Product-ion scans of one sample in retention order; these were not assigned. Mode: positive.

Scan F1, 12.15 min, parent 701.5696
701.569 (100), 699.629 (7), 409.333 (6), 563.496 (6), 591.529 (6), 397.331 (5)

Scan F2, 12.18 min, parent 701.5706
701.570 (100), 397.329 (12), 419.312 (8), 409.331 (6), 699.558 (5), 591.535 (5), 585.492 (4), 563.507 (4), 123.115 (3), 613.521 (3)

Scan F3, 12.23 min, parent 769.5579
701.569 (100), 702.571 (53), 703.580 (14), 397.337 (5), 591.544 (4), 704.575 (4)

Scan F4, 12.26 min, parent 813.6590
813.660 (100), 675.553 (23), 811.641 (18), 676.556 (13), 321.238 (9), 531.394 (5), 727.590 (4)

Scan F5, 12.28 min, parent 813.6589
813.658 (100), 675.556 (23), 811.646 (13), 531.400 (6), 293.208 (6), 321.243 (5), 676.562 (4)

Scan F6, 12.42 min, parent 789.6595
787.643 (100), 789.656 (58), 321.238 (12), 701.573 (5), 293.208 (5), 531.401 (4)

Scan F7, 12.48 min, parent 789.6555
787.642 (100), 789.660 (75), 321.238 (11), 531.403 (8), 615.493 (6), 533.425 (5), 701.564 (5), 786.652 (5), 505.386 (4), 323.251 (4), 503.370 (4)

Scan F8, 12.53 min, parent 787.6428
787.644 (100), 321.240 (12), 531.395 (7), 587.460 (6), 785.622 (5), 184.072 (4), 323.253 (4), 701.568 (4), 615.492 (4), 559.431 (3), 322.243 (3), 265.181 (3), 503.368 (3), 784.610 (3)

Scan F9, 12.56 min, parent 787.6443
787.642 (100), 321.239 (15), 785.625 (7), 531.404 (5), 615.489 (4), 701.573 (4), 559.426 (4), 616.509 (3), 322.242 (3), 467.404 (3), 184.071 (3), 503.363 (2)

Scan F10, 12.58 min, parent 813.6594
813.658 (100), 319.225 (11), 321.237 (7), 531.399 (6), 585.447 (4), 641.516 (4), 811.647 (4), 320.226 (3), 557.420 (3), 613.482 (2), 322.244 (2), 675.555 (2), 293.210 (2), 323.260 (2)

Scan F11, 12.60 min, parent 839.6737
839.671 (100), 701.569 (29), 773.660 (16), 837.661 (15), 702.577 (11), 774.673 (11), 557.418 (8), 675.556 (5)

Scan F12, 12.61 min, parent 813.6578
813.659 (100), 319.222 (10), 321.240 (6), 531.402 (4), 641.515 (4), 811.639 (3), 585.454 (3), 558.424 (2), 320.229 (2), 613.491 (2), 557.412 (2), 529.387 (2), 676.554 (2), 675.552 (2)

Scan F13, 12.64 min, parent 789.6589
789.658 (100), 787.644 (64), 321.238 (7), 323.257 (5), 467.411 (5), 617.519 (5), 533.416 (4), 786.634 (4), 561.448 (4), 503.371 (4), 155.140 (3), 615.496 (3)

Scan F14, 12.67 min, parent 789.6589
789.659 (100), 787.641 (42), 323.256 (5), 321.234 (4), 533.420 (4), 467.412 (4), 590.484 (3), 468.424 (3), 489.395 (3)

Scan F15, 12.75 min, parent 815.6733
813.659 (100), 815.675 (94), 319.221 (14), 321.240 (7), 557.416 (6), 533.416 (5), 643.530 (5), 265.174 (4)

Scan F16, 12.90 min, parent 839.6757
839.675 (100), 689.569 (72), 690.572 (31), 773.671 (17), 774.666 (9), 837.671 (8), 319.225 (8), 691.582 (6), 557.418 (5)

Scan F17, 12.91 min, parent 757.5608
689.571 (100), 690.571 (52), 691.580 (15), 433.328 (4), 439.378 (4)

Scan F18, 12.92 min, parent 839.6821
839.674 (100), 689.569 (79), 690.572 (39), 773.665 (14), 319.224 (12), 837.663 (9), 557.412 (8), 691.579 (7), 411.348 (6), 774.672 (6), 701.568 (6), 521.455 (5), 173.079 (5), 261.146 (5)

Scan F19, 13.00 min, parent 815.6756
813.660 (100), 815.674 (86), 689.569 (22), 690.573 (14), 319.225 (12), 557.421 (9), 531.398 (6), 585.435 (6), 690.634 (6), 495.447 (5)

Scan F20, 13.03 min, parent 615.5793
615.581 (100), 613.339 (12)

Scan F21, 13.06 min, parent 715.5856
715.586 (100), 411.349 (7), 184.074 (6), 437.362 (4), 433.328 (4), 493.431 (3), 543.437 (3), 515.408 (3), 465.394 (3), 577.519 (3), 438.370 (3), 713.460 (3)

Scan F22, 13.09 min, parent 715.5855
715.584 (100), 184.073 (11), 411.343 (9), 433.327 (8), 437.364 (5), 459.341 (5), 465.392 (4), 521.455 (3), 466.397 (3), 577.516 (3)

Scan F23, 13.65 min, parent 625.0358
622.029 (100), 623.032 (18), 540.006 (11), 477.988 (4)

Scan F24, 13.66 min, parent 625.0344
622.029 (100), 623.032 (17), 540.005 (11), 477.990 (4)

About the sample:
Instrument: maXis
Run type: blank
Method: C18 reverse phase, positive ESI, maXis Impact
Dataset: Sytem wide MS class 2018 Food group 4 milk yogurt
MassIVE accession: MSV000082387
